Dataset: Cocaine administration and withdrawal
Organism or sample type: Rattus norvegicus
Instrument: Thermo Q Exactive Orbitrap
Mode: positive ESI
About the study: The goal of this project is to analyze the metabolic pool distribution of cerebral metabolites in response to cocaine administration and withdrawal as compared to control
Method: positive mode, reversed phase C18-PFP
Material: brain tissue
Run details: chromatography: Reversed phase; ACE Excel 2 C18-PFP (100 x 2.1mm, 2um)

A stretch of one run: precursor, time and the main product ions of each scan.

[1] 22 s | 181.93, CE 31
```text
> 165.01(31)
> 164.06(213)
> 163.23(154)
> 162.06(37)
> 161.00(22)
> 154.17(96)
> 153.05(41)
> 150.09(14)
> 148.92(15)
> 140.08(13)
> 139.14(30)
> 138.14(108)
> 137.08(13)
> 136.08(56)
> 135.12(427)
> 134.14(999)
> 133.16(495)
> 125.15(11)
> 123.16(27)
> 121.22(18)
> 105.00(23)
```

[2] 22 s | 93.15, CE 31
```text
> 75.08(999)
> 57.14(116)
```

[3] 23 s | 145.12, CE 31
```text
> 127.06(555)
> 103.14(51)
> 99.10(52)
> 86.19(59)
> 85.14(999)
```

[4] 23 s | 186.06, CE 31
```text
> 170.07(999)
> 169.01(694)
> 168.11(313)
> 167.09(604)
> 158.16(53)
> 157.10(129)
> 155.18(12)
> 154.14(15)
> 152.92(19)
> 151.14(108)
> 150.12(17)
> 149.04(64)
> 144.05(15)
> 142.88(194)
> 140.14(61)
> 139.13(115)
> 138.18(26)
> 129.05(22)
> 126.04(29)
> 125.10(26)
> 123.14(149)
> 121.25(19)
> 120.11(141)
> 114.19(12)
> 111.18(59)
> 110.06(464)
> 107.07(12)
> 103.99(112)
> 100.17(21)
> 97.22(20)
> 95.12(96)
> 83.15(10)
> 77.09(80)
> 75.20(16)
> 74.16(14)
> 71.16(10)
```

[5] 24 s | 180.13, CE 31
```text
> 179.92(13)
> 165.14(27)
> 164.25(37)
> 163.10(999)
> 162.11(415)
> 161.08(102)
> 153.14(30)
> 152.15(164)
> 151.06(114)
> 148.92(10)
> 148.02(19)
> 146.89(19)
> 145.14(32)
> 144.23(12)
> 138.22(175)
> 137.08(29)
> 136.21(11)
> 135.21(149)
> 134.17(568)
> 133.17(494)
> 132.34(51)
> 123.12(27)
> 121.21(21)
> 120.23(11)
> 119.23(12)
> 112.20(16)
> 109.18(19)
> 105.16(36)
```

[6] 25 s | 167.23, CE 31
```text
> 151.18(31)
> 150.08(293)
> 149.07(999)
> 148.09(142)
> 140.13(149)
> 139.07(417)
> 138.09(207)
> 136.95(35)
> 135.98(60)
> 134.91(101)
> 132.04(27)
> 131.20(55)
> 130.48(14)
> 129.68(19)
> 126.15(80)
> 125.13(159)
> 124.13(84)
> 123.22(210)
> 122.13(92)
> 121.10(933)
> 120.11(338)
> 111.21(53)
> 110.20(32)
> 109.10(65)
> 108.00(32)
> 107.13(185)
> 105.13(108)
> 101.23(18)
> 98.18(15)
> 97.19(35)
> 95.26(74)
> 93.17(32)
> 82.30(19)
> 81.27(49)
> 79.11(15)
> 71.22(16)
```

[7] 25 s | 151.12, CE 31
```text
> 134.20(33)
> 133.10(416)
> 131.96(330)
> 124.14(29)
> 123.13(477)
> 122.27(53)
> 115.16(11)
> 109.10(543)
> 107.11(999)
> 105.11(62)
> 104.11(22)
> 95.05(31)
> 93.19(92)
> 91.09(44)
> 89.17(62)
> 81.19(13)
> 59.10(16)
```

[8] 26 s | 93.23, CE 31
```text
> 75.08(999)
> 57.20(101)
```

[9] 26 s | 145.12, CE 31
```text
> 127.06(546)
> 103.18(53)
> 99.12(49)
> 86.20(63)
> 85.13(999)
```

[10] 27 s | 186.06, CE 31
```text
> 169.98(999)
> 169.07(716)
> 168.25(582)
> 167.06(712)
> 158.18(66)
> 157.11(186)
> 156.12(17)
> 154.18(13)
> 153.01(49)
> 151.11(115)
> 150.29(50)
> 149.15(58)
> 145.90(15)
> 144.21(14)
> 142.93(217)
> 141.09(23)
> 140.15(104)
> 139.18(165)
> 138.23(64)
> 129.15(14)
> 126.16(58)
> 125.12(54)
> 123.19(198)
> 121.15(17)
> 120.08(108)
> 116.11(13)
> 111.18(75)
> 110.08(559)
> 107.23(15)
> 104.13(110)
> 100.19(39)
> 97.20(19)
> 95.02(113)
> 77.03(69)
> 75.21(13)
> 71.12(13)
```

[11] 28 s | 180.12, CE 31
```text
> 180.15(10)
> 165.15(15)
> 164.29(29)
> 163.08(999)
> 162.12(391)
> 161.15(115)
> 160.42(10)
> 153.15(22)
> 152.10(179)
> 151.07(93)
> 149.08(10)
> 147.99(16)
> 146.99(18)
> 145.05(52)
> 144.17(18)
> 139.14(15)
> 138.22(148)
> 137.15(34)
> 136.09(10)
> 135.19(137)
> 134.11(567)
> 133.12(411)
> 132.27(75)
> 124.15(13)
> 123.19(25)
> 121.23(24)
> 120.08(12)
> 112.08(13)
> 107.04(15)
> 105.07(33)
```

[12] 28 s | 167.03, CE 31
```text
> 158.78(21)
> 158.15(53)
> 151.98(26)
> 150.10(114)
> 149.06(999)
> 148.07(254)
> 140.12(55)
> 139.06(484)
> 138.08(224)
> 137.17(26)
> 136.01(49)
> 135.08(104)
> 134.13(24)
> 131.15(78)
> 130.20(60)
> 129.20(20)
> 126.12(31)
> 125.11(166)
> 124.14(123)
> 123.11(193)
> 122.14(94)
> 121.09(966)
> 120.11(576)
> 119.24(23)
> 116.33(22)
> 111.20(53)
> 110.21(27)
> 109.14(70)
> 107.04(290)
> 105.16(130)
> 97.15(67)
> 96.24(22)
> 95.30(98)
> 93.17(32)
> 86.00(23)
> 81.21(38)
```

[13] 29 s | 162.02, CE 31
```text
> 162.14(22)
> 153.17(33)
> 146.05(71)
> 145.04(526)
> 144.06(999)
> 143.01(461)
> 135.17(81)
> 134.13(98)
> 133.17(161)
> 132.03(241)
> 131.32(65)
> 130.08(140)
> 129.06(65)
> 127.10(23)
> 125.12(59)
> 121.20(149)
> 120.17(24)
> 119.13(314)
> 118.16(63)
> 117.13(299)
> 116.14(144)
> 115.09(145)
> 113.17(34)
> 112.47(37)
> 106.09(22)
> 105.05(160)
> 102.15(51)
> 101.18(38)
> 100.16(23)
> 99.26(28)
> 97.09(91)
> 88.15(27)
> 87.19(124)
> 86.14(37)
> 85.06(23)
> 73.11(42)
```

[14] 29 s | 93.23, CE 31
```text
> 85.20(91)
> 77.22(17)
> 75.14(999)
> 57.21(101)
```

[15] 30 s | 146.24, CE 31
```text
> 136.81(54)
> 129.15(999)
> 128.35(73)
> 127.11(148)
> 112.17(148)
> 103.13(21)
> 99.19(13)
> 86.22(53)
> 85.12(294)
> 75.23(256)
> 72.15(539)
> 58.15(33)
```

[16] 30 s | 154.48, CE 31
```text
> 146.70(25)
> 145.83(46)
> 145.03(27)
> 139.06(12)
> 138.12(51)
> 137.08(579)
> 135.96(999)
> 127.07(134)
> 126.03(220)
> 123.13(45)
> 122.00(25)
> 119.16(12)
> 113.11(65)
> 112.16(78)
> 111.16(65)
> 110.16(198)
> 109.13(213)
> 108.21(95)
> 107.28(13)
> 99.19(27)
> 98.23(12)
> 97.33(29)
> 96.18(53)
> 95.18(98)
> 94.15(32)
> 93.12(100)
> 85.26(14)
> 83.14(37)
> 81.21(16)
> 71.17(25)
```

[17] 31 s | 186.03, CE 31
```text
> 170.01(999)
> 169.11(563)
> 168.24(427)
> 167.09(721)
> 159.19(26)
> 158.17(68)
> 157.04(245)
> 153.09(49)
> 151.14(105)
> 150.19(20)
> 149.08(68)
> 144.13(28)
> 143.17(151)
> 142.55(100)
> 141.14(37)
> 140.12(87)
> 139.10(175)
> 138.12(58)
> 131.12(71)
> 129.23(18)
> 127.18(17)
> 126.12(32)
> 125.18(28)
> 123.17(135)
> 121.06(15)
> 120.04(118)
> 114.10(18)
> 111.10(58)
> 110.08(563)
> 107.22(17)
> 104.07(114)
> 100.30(28)
> 97.06(25)
> 95.09(109)
> 77.11(89)
> 75.12(20)
```

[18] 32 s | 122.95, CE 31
```text
> 123.26(105)
> 121.40(19)
> 114.71(99)
> 113.46(50)
> 106.13(33)
> 105.11(285)
> 104.04(76)
> 103.17(22)
> 100.26(22)
> 95.10(509)
> 94.15(159)
> 93.27(27)
> 91.99(12)
> 90.20(12)
> 81.11(999)
> 79.98(38)
> 79.10(149)
> 77.19(16)
> 76.24(53)
> 67.21(151)
> 63.31(13)
> 57.25(210)
```

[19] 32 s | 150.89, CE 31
```text
> 151.04(13)
> 133.00(999)
> 132.16(110)
> 126.91(45)
> 123.16(93)
> 122.43(13)
> 109.10(96)
> 107.14(176)
> 105.19(12)
> 93.19(15)
> 89.17(11)
```

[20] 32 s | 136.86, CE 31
```text
> 137.20(43)
> 129.10(17)
> 128.24(18)
> 120.00(22)
> 119.08(397)
> 118.00(999)
> 117.06(37)
> 116.12(20)
> 113.52(29)
> 110.11(13)
> 109.19(118)
> 108.08(169)
> 107.14(24)
> 105.22(33)
> 104.19(82)
> 103.19(40)
> 101.20(20)
> 100.10(20)
> 97.15(20)
> 95.27(142)
> 94.51(56)
> 93.06(121)
> 91.14(78)
> 89.02(13)
> 81.23(131)
> 67.15(18)
```

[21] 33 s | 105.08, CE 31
```text
> 87.04(999)
```

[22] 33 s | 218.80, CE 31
```text
> 218.81(61)
> 200.93(999)
```

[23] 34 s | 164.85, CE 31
```text
> 165.07(58)
> 154.70(17)
> 149.97(53)
> 149.14(48)
> 148.07(47)
> 146.99(959)
> 145.95(999)
> 137.12(162)
> 136.06(211)
> 135.19(52)
> 134.03(368)
> 133.04(195)
> 131.98(874)
> 130.45(22)
> 128.24(18)
> 123.19(131)
> 122.10(103)
> 121.13(184)
> 120.05(68)
> 119.07(93)
> 117.99(292)
> 117.09(62)
> 116.06(28)
> 115.08(17)
> 113.27(20)
> 109.22(29)
> 108.15(80)
> 107.23(75)
> 106.26(20)
> 105.11(47)
> 104.17(16)
> 102.03(15)
> 100.16(23)
> 95.16(20)
> 90.23(15)
> 89.18(21)
```

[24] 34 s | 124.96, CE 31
```text
> 115.81(91)
> 115.14(999)
> 114.07(58)
> 111.28(26)
> 110.64(77)
> 108.07(155)
> 107.17(116)
> 102.22(11)
> 101.06(22)
> 98.22(178)
> 97.10(155)
> 96.12(87)
> 95.20(35)
> 93.13(21)
> 87.23(10)
> 84.96(253)
> 82.19(26)
> 81.39(105)
> 79.01(24)
> 72.26(24)
> 70.32(19)
> 69.10(50)
> 58.17(51)
```

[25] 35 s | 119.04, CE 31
```text
> 119.02(22)
> 101.06(999)
```

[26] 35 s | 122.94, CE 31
```text
> 122.83(156)
> 113.78(25)
> 113.06(64)
> 108.07(26)
> 106.19(91)
> 105.11(133)
> 104.15(242)
> 96.30(59)
> 94.95(467)
> 81.95(10)
> 81.10(999)
> 79.23(233)
> 76.08(47)
> 67.22(118)
> 57.22(191)
```

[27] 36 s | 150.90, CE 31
```text
> 150.94(15)
> 142.75(33)
> 136.01(12)
> 134.09(59)
> 133.12(999)
> 132.00(489)
> 131.24(67)
> 130.01(21)
> 128.70(19)
> 127.23(385)
> 124.15(101)
> 123.16(458)
> 122.12(133)
> 118.00(48)
> 115.23(21)
> 114.23(14)
> 109.11(366)
> 108.18(43)
> 107.09(462)
> 105.15(65)
> 104.12(62)
> 103.08(29)
> 102.25(12)
> 95.18(38)
> 94.13(20)
> 93.17(70)
> 91.21(60)
> 89.02(17)
> 83.25(21)
> 81.01(18)
```

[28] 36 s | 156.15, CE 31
```text
> 111.10(23)
> 110.11(999)
> 95.11(22)
```

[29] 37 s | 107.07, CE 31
```text
> 107.07(71)
> 91.21(32)
> 89.11(999)
> 87.99(145)
> 86.98(16)
> 79.19(34)
> 73.44(13)
> 60.35(15)
```

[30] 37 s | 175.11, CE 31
```text
> 159.24(18)
> 158.13(999)
> 157.13(771)
> 140.07(18)
> 133.21(10)
> 131.19(12)
> 130.09(395)
> 116.09(558)
> 115.15(26)
> 114.17(33)
> 112.16(57)
> 72.20(18)
> 70.16(62)
> 60.12(487)
```

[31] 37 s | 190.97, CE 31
```text
> 122.93(999)
```

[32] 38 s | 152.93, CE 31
```text
> 153.12(151)
> 135.98(491)
> 135.09(555)
> 134.46(999)
> 132.98(198)
> 125.24(149)
> 124.17(391)
> 121.30(97)
> 119.87(83)
> 110.06(235)
> 108.09(81)
> 106.99(208)
> 99.27(56)
> 94.99(116)
> 89.18(161)
> 85.17(186)
> 65.09(118)
> 60.31(158)
```

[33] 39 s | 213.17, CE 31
```text
> 196.07(999)
> 195.10(149)
```

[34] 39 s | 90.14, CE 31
```text
> 72.05(999)
```

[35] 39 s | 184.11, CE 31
```text
> 166.11(26)
> 125.04(271)
> 104.17(12)
> 87.21(40)
> 86.14(999)
> 71.20(24)
> 60.16(124)
```

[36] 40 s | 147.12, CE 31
```text
> 131.07(14)
> 130.06(999)
> 101.07(14)
```

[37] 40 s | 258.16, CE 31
```text
> 105.16(12)
> 104.15(999)
```

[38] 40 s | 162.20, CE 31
```text
> 162.18(14)
> 104.15(36)
> 103.10(999)
> 102.15(264)
> 85.09(67)
> 61.20(25)
> 60.13(894)
```

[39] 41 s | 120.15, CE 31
```text
> 102.05(999)
> 74.11(965)
```

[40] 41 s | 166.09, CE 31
```text
> 149.06(677)
> 148.02(71)
> 131.10(55)
> 119.91(27)
> 102.15(43)
> 100.13(15)
> 75.08(999)
> 74.08(326)
> 56.15(67)
```
